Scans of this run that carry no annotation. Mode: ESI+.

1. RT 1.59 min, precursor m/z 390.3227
Very strong (> 70 %): 355.2849. Strong (30–70 %): 195.0362. Medium (10–30 %): 116.9683	196.0401	281.2441	372.0622	373.2942. Weak (≤ 10 %): 117.9703	245.2257.

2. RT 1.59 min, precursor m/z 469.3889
Very strong (> 70 %): 415.3545	433.3681	469.3885. Medium (10–30 %): 291.2295	397.3425	451.3769. Weak (≤ 10 %): 161.1311	163.1507	263.2334	273.2133	289.2065	309.2418	349.3466	367.3577	405.3784.

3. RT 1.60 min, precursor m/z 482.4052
Very strong (> 70 %): 482.3998. Strong (30–70 %): 283.1775. Medium (10–30 %): 100.1109	133.0882	184.0710	283.0533	331.1447	429.3366	447.3519	465.3396	465.3638	465.3893. Weak (≤ 10 %): 89.0579	131.0839	149.1018	177.1084	205.1557	225.0567	235.1379	249.1375	249.1661	263.1331	317.2537	383.2286	429.3577	447.3325.

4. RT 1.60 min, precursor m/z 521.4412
Very strong (> 70 %): 184.0724	195.0352. Strong (30–70 %): 185.0750	503.3351	503.4062. Medium (10–30 %): 104.1080	116.9679	124.9988	461.1991	462.2600	485.3881. Weak (≤ 10 %): 86.0986	166.0655	232.9975	314.2756	361.2649	379.2852	391.3626	405.3629	461.2473	462.2448	467.3712	467.3960	485.4105.

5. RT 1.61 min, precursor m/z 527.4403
Very strong (> 70 %): 527.4384. Medium (10–30 %): 59.0618. Weak (≤ 10 %): 89.0626	90.0631	104.1080	177.1111	184.0806	295.2197	327.2036	328.2084	333.2290	426.1498	467.1832	478.3205	510.3262	510.3983	525.7598.

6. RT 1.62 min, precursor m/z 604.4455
Very strong (> 70 %): 546.3528. Strong (30–70 %): 604.4387. Medium (10–30 %): 184.0719. Weak (≤ 10 %): 528.3420	587.4123.

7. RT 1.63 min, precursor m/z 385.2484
Very strong (> 70 %): 59.0631. Strong (30–70 %): 385.2446. Medium (10–30 %): 350.3115	368.3979. Weak (≤ 10 %): 368.3171.

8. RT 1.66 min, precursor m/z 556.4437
Very strong (> 70 %): 556.4407. Strong (30–70 %): 371.2262	498.3438	521.4178. Medium (10–30 %): 503.4104	539.4277. Weak (≤ 10 %): 89.0603	133.0863	177.1108	184.0728	379.2808	391.3581	467.3830	485.3964	497.3456	526.3075.

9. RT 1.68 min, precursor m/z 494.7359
Very strong (> 70 %): 184.0724	459.3499. Strong (30–70 %): 104.1059	229.0004	435.1808	458.3671	476.3824	477.2515. Medium (10–30 %): 217.0206	271.0617	350.3135	375.1654	389.3477	435.1610	440.4060	441.3424	477.3240	477.3425. Weak (≤ 10 %): 107.0993	283.2719	423.3270.

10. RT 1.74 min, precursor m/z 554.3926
Very strong (> 70 %): 496.3393. Medium (10–30 %): 184.0731	554.3921. Weak (≤ 10 %): 478.3279.

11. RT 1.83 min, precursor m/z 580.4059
Very strong (> 70 %): 522.3548. Medium (10–30 %): 184.0729	580.4072. Weak (≤ 10 %): 504.3444.

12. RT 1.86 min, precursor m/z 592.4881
Very strong (> 70 %): 279.2329	557.4537. Strong (30–70 %): 532.3366. Medium (10–30 %): 277.2148	534.3518	575.4692. Weak (≤ 10 %): 59.0629	295.2175	461.3640	463.3892	473.2605	510.4413	539.4429	556.4404	575.4239.

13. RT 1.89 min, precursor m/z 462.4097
Very strong (> 70 %): 462.4138. Strong (30–70 %): 100.1122	343.1964. Medium (10–30 %): 281.1760	341.0127	342.2038	402.2313	429.0782. Weak (≤ 10 %): 147.0644	179.1600	195.1221	268.1672	282.1750	300.2039	341.0251	344.1932	402.2055	427.2982	427.3069	445.1432	445.2184.

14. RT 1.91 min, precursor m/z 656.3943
Very strong (> 70 %): 656.3932. Medium (10–30 %): 596.2414	596.2844	620.3229	639.4462. Weak (≤ 10 %): 59.0646	100.1158	119.0890	217.0187	421.2154	462.2294	462.2552	462.4164	473.3241	485.2515	532.3250	535.2080	536.2026	536.2298	536.2935	557.2808	557.3182	559.4266	560.3082	597.3250	614.2394	621.5048	639.3730.

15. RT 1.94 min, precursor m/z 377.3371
Very strong (> 70 %): 256.9631	319.1944. Medium (10–30 %): 59.0619	195.0344. Weak (≤ 10 %): 98.9748	116.9664	214.9559	274.9689	274.9851	337.2054.

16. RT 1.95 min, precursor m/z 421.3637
Very strong (> 70 %): 320.1977. Medium (10–30 %): 59.0620	281.1576	303.2150	319.1961	368.3253	380.2146	386.3391	421.3577. Weak (≤ 10 %): 227.0408	294.2853	338.2118	386.3210	403.3455.

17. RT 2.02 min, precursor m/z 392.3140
Very strong (> 70 %): 392.3128. Medium (10–30 %): 262.1788	276.1954. Weak (≤ 10 %): 81.0206	113.0610	136.0860	149.0239	178.1184	198.1645	221.1805	232.9880	236.1579	271.9420	305.1435	334.1758	339.2396	374.2980	375.3106.

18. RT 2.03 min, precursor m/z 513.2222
Very strong (> 70 %): 513.2269. Strong (30–70 %): 232.9848. Medium (10–30 %): 104.1091	184.0724	185.0779	186.0779	195.0356	319.2022	495.3473. Weak (≤ 10 %): 87.1041	105.1093	106.1127	125.0017	146.8705	148.8850	187.0681	250.9953	269.0012	319.1823	319.2311	432.3711	432.4091	453.1380	493.3722	495.3224	495.3640	496.3892	496.4216.

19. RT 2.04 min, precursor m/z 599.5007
Very strong (> 70 %): 319.1949. Medium (10–30 %): 59.0627. Weak (≤ 10 %): 195.0410	297.2491	337.1982	435.1738	539.2228	539.3053	575.4170.

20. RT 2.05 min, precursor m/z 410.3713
Very strong (> 70 %): 410.3757. Strong (30–70 %): 59.0626	149.0232. Medium (10–30 %): 167.0333	393.2282. Weak (≤ 10 %): 71.0885	113.1342	217.0205	261.1500	307.1911	352.3101	375.2633	393.2520.

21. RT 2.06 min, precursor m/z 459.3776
Very strong (> 70 %): 59.0621	459.3726. Medium (10–30 %): 329.2062	401.1880. Weak (≤ 10 %): 88.0801	301.0823	371.1748	424.3826.

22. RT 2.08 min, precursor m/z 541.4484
Very strong (> 70 %): 541.4502. Strong (30–70 %): 506.4321. Medium (10–30 %): 195.0380	281.2442	327.2092	393.1588	469.4133	470.3926	481.1801	483.3659	488.4359	505.4245	523.3866	523.4319	524.4142	524.4468. Weak (≤ 10 %): 81.0739	133.0833	243.1925	261.2028	299.2517	328.2085	487.4252	488.4034	505.4510	506.4743	523.4551	524.3152.

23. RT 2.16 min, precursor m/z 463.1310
Very strong (> 70 %): 281.0509. Strong (30–70 %): 207.0317	223.0642	297.0821	359.1938	446.1203. Medium (10–30 %): 195.0334	225.0392	248.9927	266.9942	341.0172	341.0316	342.0248	355.0677	358.9358	371.1047	430.0842	445.1233. Weak (≤ 10 %): 59.0622	111.1035	149.0475	265.0338	298.9432	359.1734	427.3026	429.0694	445.3598	446.3000.

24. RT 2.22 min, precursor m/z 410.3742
Very strong (> 70 %): 410.3751. Strong (30–70 %): 59.0628	149.0224. Weak (≤ 10 %): 71.0874	113.1354	115.0766	167.0357	261.1511	279.1646	281.1205	392.3752	393.2319	393.3375.

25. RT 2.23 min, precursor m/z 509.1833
Very strong (> 70 %): 509.1832. Strong (30–70 %): 453.1176. Medium (10–30 %): 223.0525	279.1111. Weak (≤ 10 %): 59.0639	86.0992	104.1064	105.1080	141.0663	159.0788	184.0733	215.1393	271.2036	335.1759	453.1508.

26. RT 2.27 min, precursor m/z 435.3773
Very strong (> 70 %): 435.3746. Medium (10–30 %): 59.0626	314.9856. Weak (≤ 10 %): 80.9463	175.1466	184.0739	193.0183	195.0361	240.1012	374.9843	375.0020	377.1898	377.2122	417.3166	417.3334.

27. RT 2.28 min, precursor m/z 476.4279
Very strong (> 70 %): 296.1979. Strong (30–70 %): 295.1939	356.2216	476.4310. Medium (10–30 %): 100.1118	314.2070	355.2188. Weak (≤ 10 %): 313.1985	356.2590	374.2272	416.2391.

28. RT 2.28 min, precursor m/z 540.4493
Very strong (> 70 %): 540.4509. Strong (30–70 %): 327.2020	505.4265	523.4276. Medium (10–30 %): 133.0895	469.3997	487.4130. Weak (≤ 10 %): 100.1124	131.0912	177.1120	193.1595	195.0343	195.0411	345.2777	346.2114	375.3310	459.4240	487.4413	505.3952	505.4050	523.4604.

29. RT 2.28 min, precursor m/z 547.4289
Very strong (> 70 %): 488.2823. Strong (30–70 %): 342.3066. Medium (10–30 %): 146.9816	427.0054	487.0348	487.2694	547.4267. Weak (≤ 10 %): 341.3102	487.3098	489.2351	545.6170.

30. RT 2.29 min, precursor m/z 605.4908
Very strong (> 70 %): 605.4859. Strong (30–70 %): 217.0168	411.0445. Medium (10–30 %): 59.0613	545.3069	547.3598. Weak (≤ 10 %): 74.0993	133.0627	351.1810	412.0630	442.3607	485.1764	485.2712	488.2979	504.1892	506.3916	545.1917	547.3373	547.3853	547.4546	587.4556	603.5160.

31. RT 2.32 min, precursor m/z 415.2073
Very strong (> 70 %): 295.1943. Medium (10–30 %): 313.2055	355.2160	415.2072.

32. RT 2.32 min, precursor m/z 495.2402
Very strong (> 70 %): 239.0005. Strong (30–70 %): 495.2381. Medium (10–30 %): 217.0162	217.0296	301.0735	401.1901. Weak (≤ 10 %): 295.2019	301.2135	477.3214.

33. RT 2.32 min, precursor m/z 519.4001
Very strong (> 70 %): 519.4037. Medium (10–30 %): 459.1951. Weak (≤ 10 %): 195.0264	195.0948	211.0695	239.1597	262.9797	268.1734	295.2010	296.1726	301.2045	387.2915	389.3398	459.2208	460.2317	460.2481	475.1408	501.3724	501.4047.

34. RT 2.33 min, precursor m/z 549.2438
Very strong (> 70 %): 489.2194	532.2752. Strong (30–70 %): 355.2833. Medium (10–30 %): 119.0858	232.9837. Weak (≤ 10 %): 120.0883	133.0628	263.1262	264.1319	293.0037	398.2052	507.2414.

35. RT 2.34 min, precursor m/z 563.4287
Very strong (> 70 %): 563.4275. Medium (10–30 %): 283.1896. Weak (≤ 10 %): 301.2021	303.2385	339.2381	339.2544	341.2156	369.2085	417.1953	503.0604	503.1956	503.3058	504.2455	504.2614	545.3972	546.3584	561.5599	561.6068.

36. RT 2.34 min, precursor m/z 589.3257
Very strong (> 70 %): 589.3259. Medium (10–30 %): 59.0624. Weak (≤ 10 %): 395.0729	531.2673.

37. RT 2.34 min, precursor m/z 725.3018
Very strong (> 70 %): 195.0349	725.3016. Medium (10–30 %): 665.3932. Weak (≤ 10 %): 116.9646	134.9775	411.0412.

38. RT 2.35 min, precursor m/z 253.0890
Very strong (> 70 %): 116.9685	195.0363. Strong (30–70 %): 59.0630. Medium (10–30 %): 253.0887. Weak (≤ 10 %): 134.9798.

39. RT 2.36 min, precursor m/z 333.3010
Very strong (> 70 %): 139.1238	151.0957. Medium (10–30 %): 120.0844	149.0588. Weak (≤ 10 %): 109.1048.

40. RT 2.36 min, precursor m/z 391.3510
Very strong (> 70 %): 391.3538. Strong (30–70 %): 59.0622	149.0234. Medium (10–30 %): 116.9700	195.0335	196.0379	197.0396	331.0476	356.3056. Weak (≤ 10 %): 117.9700	167.0363	217.0243	225.0535	269.0493	287.0560	373.3418.

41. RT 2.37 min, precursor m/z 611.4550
Very strong (> 70 %): 295.1944	551.4350. Strong (30–70 %): 576.4679	594.4750. Medium (10–30 %): 279.2314	313.2046	524.3739	558.4557. Weak (≤ 10 %): 184.0728	280.2377	355.2231	420.3676	448.3441	491.2231	551.4745	569.4402.

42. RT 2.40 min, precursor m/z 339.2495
Very strong (> 70 %): 339.2477. Medium (10–30 %): 98.9773	158.9951	219.0142	256.9663. Weak (≤ 10 %): 59.0564	59.0645	114.9614	154.9425	159.0300	180.9767	195.0314	196.9179	198.9551	219.0509	219.0715	274.9782	278.9205	279.0457	279.0725	279.2192	280.1085	321.2936.

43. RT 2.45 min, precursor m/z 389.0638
Very strong (> 70 %): 195.0360. Medium (10–30 %): 116.9674	371.0549. Weak (≤ 10 %): 134.9790	389.0625.

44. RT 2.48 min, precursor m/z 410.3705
Very strong (> 70 %): 149.0242	410.3745. Strong (30–70 %): 59.0630. Medium (10–30 %): 115.0765	328.2362	393.2248. Weak (≤ 10 %): 71.0875	113.1380	167.0305	279.1682	336.1782	393.3037	393.3231	393.3897.

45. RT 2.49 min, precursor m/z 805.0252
Very strong (> 70 %): 805.0253. Weak (≤ 10 %): 104.1055	104.1129	341.3065	463.2067	506.3477	513.8156	524.3725	538.3727	538.3994	543.3311	543.3655	546.3550	547.3643	562.3260	642.2780.

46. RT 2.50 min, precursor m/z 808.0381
Very strong (> 70 %): 546.3511. Medium (10–30 %): 487.2841. Weak (≤ 10 %): 487.2583	547.3488.

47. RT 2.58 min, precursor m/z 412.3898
Very strong (> 70 %): 217.0161	218.0197	412.3898. Strong (30–70 %): 59.0624. Medium (10–30 %): 100.1117	292.9998	371.1659	376.3232. Weak (≤ 10 %): 311.2535	395.3613.

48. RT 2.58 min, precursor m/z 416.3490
Very strong (> 70 %): 416.3490. Strong (30–70 %): 59.0623. Medium (10–30 %): 399.2462. Weak (≤ 10 %): 195.0717	281.2567	296.1933	356.1307	399.3312.

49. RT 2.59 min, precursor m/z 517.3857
Very strong (> 70 %): 195.0357	235.0773. Strong (30–70 %): 237.1475	303.2285	459.2787. Medium (10–30 %): 116.9699	177.0335	321.2339. Weak (≤ 10 %): 134.9730	153.0065	177.0198	239.1573	245.1451	457.1400	457.1531	499.1682.

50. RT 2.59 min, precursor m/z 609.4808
Very strong (> 70 %): 327.2262. Medium (10–30 %): 415.2052	551.3892.

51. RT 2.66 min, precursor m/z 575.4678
Very strong (> 70 %): 515.2373. Strong (30–70 %): 575.4609. Medium (10–30 %): 557.4446. Weak (≤ 10 %): 232.9855	250.9883	277.2084	305.2522	321.2173	461.3602	515.1689	515.3531	539.4182	557.4763.

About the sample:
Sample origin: Homo sapiens
Clinical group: healthy control
Material: fasted plasma
Method: positive mode QTOF
Study: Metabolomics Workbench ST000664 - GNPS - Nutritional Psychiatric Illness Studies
